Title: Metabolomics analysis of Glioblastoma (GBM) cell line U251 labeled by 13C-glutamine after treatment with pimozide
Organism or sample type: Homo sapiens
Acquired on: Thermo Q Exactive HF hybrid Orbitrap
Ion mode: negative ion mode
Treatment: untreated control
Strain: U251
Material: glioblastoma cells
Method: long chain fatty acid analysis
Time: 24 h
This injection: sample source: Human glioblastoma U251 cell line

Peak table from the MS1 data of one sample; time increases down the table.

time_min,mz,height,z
7.16,281.004,6.4e4,-
7.16,319.039,5.9e4,-
7.16,247.001,1.1e5,-
7.16,474.237,6.9e4,-
7.16,476.201,6.0e4,-
7.16,250.995,5.6e4,-
7.16,411.239,2.1e5,1
7.16,423.140,1.9e5,-
7.16,558.120,1.4e5,-
7.16,544.103,1.4e5,1
7.16,437.025,1.1e5,-
7.16,287.013,9.1e4,-
7.16,329.005,7.5e4,-
7.16,333.018,7.4e4,-
7.16,483.143,7.3e4,-
7.16,269.139,7.2e4,-
7.16,319.021,6.0e4,-
7.16,271.002,5.9e4,-
7.16,405.018,1.4e5,-
7.16,355.021,1.4e5,-
7.16,274.095,9.1e4,-
7.16,479.034,5.4e4,-
7.16,343.213,5.4e4,-
7.17,429.176,2.6e5,1
7.17,448.163,1.2e5,1
7.17,383.016,6.8e4,-
7.17,423.007,1.4e5,-
7.17,443.350,1.1e5,1
7.17,504.318,5.8e4,-
7.17,325.202,5.6e4,-
7.18,422.146,1.5e5,-
7.18,457.365,8.4e4,-
7.18,518.334,6.3e4,-
7.18,351.009,8.7e4,-
7.18,335.015,6.5e4,-
7.18,274.995,6.2e4,-
7.18,408.989,5.7e4,-
7.18,549.794,3.6e5,2
7.18,475.197,2.2e5,-
7.18,373.012,1.5e5,-
